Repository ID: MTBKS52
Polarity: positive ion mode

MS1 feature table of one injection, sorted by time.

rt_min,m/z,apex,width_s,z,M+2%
14.87,633.416,3.0e1,6,1,-
14.87,483.274,2.5e1,8,-,-
14.87,466.255,6.4e1,5,-,-
14.87,510.487,2.4e1,6,-,-
14.88,599.408,4.8e1,10,-,-
14.88,536.513,4.1e1,12,-,-
14.88,271.096,3.8e1,2,-,-
14.88,560.511,2.2e1,6,-,-
14.89,552.532,2.6e1,4,-,-
14.89,538.523,2.5e1,8,-,-
14.89,632.608,2.0e1,5,-,-
14.90,600.409,4.8e1,5,-,-
14.90,182.963,3.7e1,8,-,-
14.90,641.112,2.3e1,8,-,-
14.90,527.238,2.3e1,6,-,-
14.90,616.408,2.3e1,12,-,-
14.90,468.458,2.0e1,6,-,-
14.91,144.982,3.1e1,3,-,-
14.91,223.983,2.5e1,3,-,-
14.91,687.123,2.4e1,8,-,-
14.91,618.425,2.0e1,6,-,-
14.92,600.416,4.2e1,17,-,-
14.92,691.446,2.3e1,5,-,-
14.92,138.976,2.3e1,4,-,-
14.92,615.403,2.0e1,10,-,-
14.93,658.623,2.3e1,4,-,-
14.93,494.470,2.0e1,7,-,-
14.93,286.903,2.0e1,10,-,-
14.93,485.284,4.9e1,18,-,-
14.93,590.566,3.0e1,8,-,-
14.93,606.593,2.7e1,4,-,-
14.94,542.203,4.2e1,7,-,-
14.94,304.974,2.8e1,5,-,-
14.94,636.633,2.7e1,7,-,-
14.95,520.480,3.3e1,4,-,-
14.95,524.521,2.6e1,3,-,-
14.95,596.586,2.4e1,3,-,-
14.95,527.228,2.4e1,13,-,-
14.96,314.272,5.6e1,5,-,-
14.96,534.498,3.5e1,4,-,-
14.96,522.496,3.0e1,5,-,-
14.96,989.516,2.5e1,3,-,-
14.96,484.476,2.0e1,3,-,-
14.97,145.954,3.4e1,17,-,-
14.97,588.546,2.8e1,3,-,-
14.97,506.462,2.2e1,7,-,-
14.98,354.332,7.2e1,8,1,-
14.98,496.479,3.3e1,12,-,-
14.98,540.541,3.2e1,5,-,-
14.98,508.471,3.1e1,5,-,-
14.98,271.092,3.0e1,4,-,-
14.98,596.602,2.2e1,5,-,-
14.98,518.464,2.1e1,8,-,-
14.98,281.252,2.1e1,3,-,-
14.99,508.479,3.6e1,10,-,-
14.99,512.510,2.3e1,6,-,-
15.00,338.170,6.4e1,5,-,-
15.00,263.235,6.0e1,4,-,-
15.00,335.160,3.1e1,4,-,-
15.00,520.474,3.0e1,3,-,-
15.01,506.248,5.2e1,7,-,-
15.01,449.259,4.6e1,19,-,-
15.01,580.564,3.8e1,4,-,-
15.01,594.585,3.1e1,3,-,-
15.01,731.502,2.7e1,4,-,-
15.01,831.520,2.5e1,6,1,-
15.01,245.224,2.5e1,4,-,-
15.02,533.417,6.5e1,5,-,-
15.02,599.414,3.6e1,7,-,-
15.02,271.088,3.4e1,8,-,-
15.02,608.612,3.4e1,5,-,-
15.03,302.972,6.2e1,14,-,-
15.03,115.964,4.9e1,10,-,-
15.03,604.571,3.1e1,11,-,-
15.03,622.617,3.0e1,13,-,-
15.03,546.492,2.9e1,9,1,-
15.03,618.589,2.8e1,19,-,-
15.03,590.552,2.7e1,6,-,-
15.04,245.878,4.4e1,5,-,-
15.04,568.580,2.9e1,8,-,-
15.04,603.401,2.8e1,4,-,-
15.04,582.216,2.0e1,5,-,-
15.04,182.963,4.8e1,9,-,-
15.04,576.547,3.5e1,14,-,-
15.04,125.970,2.2e1,4,-,-
15.04,676.662,2.2e1,7,-,-
15.05,282.273,6.8e1,10,-,-
15.05,524.507,3.5e1,5,-,-
15.05,572.517,2.0e1,4,-,-
15.06,730.511,4.4e1,6,-,-
15.06,527.227,2.3e1,3,-,-
15.06,616.578,2.3e1,10,-,-
15.06,256.914,2.2e1,6,-,-
15.06,773.527,2.2e1,5,-,-
15.07,542.205,4.7e1,13,-,-
15.07,582.583,3.6e1,6,-,-
15.07,538.532,3.5e1,12,-,-
15.07,608.598,3.3e1,11,-,-
15.07,532.479,2.7e1,17,-,-
15.07,385.193,2.7e1,4,2,-
15.07,506.459,2.5e1,8,-,-
15.07,674.654,2.1e1,3,-,-
15.08,643.247,7.5e1,4,-,-
15.08,245.883,3.4e1,4,-,-
15.08,580.200,2.9e1,9,-,-
15.08,574.534,2.9e1,4,-,-
15.08,672.626,2.1e1,5,-,-
15.09,339.285,4.6e1,4,-,-
15.09,713.473,4.4e1,7,-,-
15.09,551.425,3.8e1,5,-,-
15.09,554.429,3.2e1,7,1,-
15.09,138.980,2.5e1,13,-,-
15.09,433.228,2.0e1,3,-,-
15.09,265.251,7.8e1,4,-,-
15.09,357.299,6.4e1,5,-,-
15.09,186.980,6.2e1,52,-,-
15.09,115.966,6.1e1,4,-,-
15.09,550.522,4.2e1,13,-,-
15.09,564.552,3.6e1,3,-,-
15.09,737.476,3.2e1,4,-,-
15.09,540.545,3.0e1,7,-,-
15.09,309.289,3.0e1,4,-,-
15.09,117.962,2.9e1,10,-,-
15.10,508.266,8.0e1,18,-,-
15.10,291.264,3.9e1,4,-,-
15.10,190.004,2.4e1,6,-,-
15.10,691.453,2.1e1,5,-,-
15.11,733.446,6.6e1,4,1,-
15.11,621.603,2.0e1,5,-,-
15.12,548.517,3.9e1,4,1,-
15.12,353.266,3.9e1,4,-,-
15.12,611.465,3.7e1,3,-,-
15.12,648.629,3.6e1,9,-,-
15.12,970.597,3.1e1,4,-,-
15.12,568.575,3.1e1,5,-,-
15.12,969.571,2.3e1,6,-,-
15.13,467.270,6.3e1,30,-,-
15.13,534.492,4.4e1,5,-,-
15.13,588.544,2.5e1,6,-,-
15.13,331.282,2.2e1,5,-,-
15.13,484.479,2.1e1,5,-,-
15.14,508.487,4.3e1,10,-,-
15.14,526.522,3.1e1,6,-,-
15.14,641.133,2.9e1,11,-,-
15.14,138.979,2.8e1,5,-,-
15.14,156.990,2.3e1,18,-,-
15.14,678.669,2.1e1,8,-,-
15.15,302.979,4.2e1,5,-,-
15.15,101.008,3.6e1,33,-,-
15.15,551.518,2.8e1,6,-,-
15.15,482.457,2.5e1,6,-,-
15.15,243.883,8.8e1,45,1,-
15.15,543.200,5.6e1,23,-,-
15.15,145.953,5.2e1,5,-,-
15.15,182.960,5.1e1,14,-,-
15.15,630.589,3.3e1,12,-,-
15.15,593.583,2.9e1,5,-,-
15.15,532.487,2.9e1,6,-,-
15.15,509.271,2.6e1,5,-,-
15.16,140.993,9.0e1,32,-,-
15.16,223.987,3.8e1,49,-,-
15.16,548.507,3.7e1,9,-,-
15.16,546.497,3.3e1,8,-,-
15.16,453.781,3.3e1,4,-,-
15.16,542.545,2.1e1,4,-,-
15.17,515.357,5.6e1,8,-,-
15.17,636.647,3.4e1,5,-,-
15.17,563.524,3.0e1,7,-,-
15.17,644.604,2.6e1,6,-,-
15.17,510.389,2.6e1,9,-,-
15.17,704.690,2.4e1,7,-,-
15.17,649.634,2.3e1,9,-,-
15.17,678.464,2.2e1,4,-,-
15.17,337.271,2.1e1,5,-,-
15.18,617.412,5.9e1,3,-,-
15.18,633.412,5.4e1,5,1,-
15.18,515.349,5.3e1,8,-,-
15.18,536.507,4.8e1,10,-,-
15.18,601.422,3.3e1,5,-,-
15.18,574.532,3.0e1,3,-,-
15.18,506.250,2.3e1,5,-,-
15.18,518.456,2.1e1,4,-,-
15.19,142.989,4.8e1,44,-,-
15.19,284.909,4.7e1,6,-,-
15.19,616.404,3.5e1,3,-,-
15.19,634.607,3.2e1,6,-,-
15.19,615.405,2.9e1,3,-,-
15.19,664.659,2.7e1,2,-,-
15.20,970.584,2.3e1,7,-,-
15.20,580.193,2.0e1,4,-,-
15.20,544.202,2.0e1,12,-,-
15.20,566.559,4.9e1,15,-,-
15.20,606.587,3.5e1,5,-,-
15.20,866.526,2.6e1,7,-,-
15.20,167.985,2.3e1,12,-,-
15.21,100.011,5.9e1,46,-,-
15.21,144.983,5.8e1,18,-,-
15.21,662.649,2.8e1,10,-,-
15.21,581.578,2.8e1,9,-,-
15.21,635.621,2.8e1,7,-,-
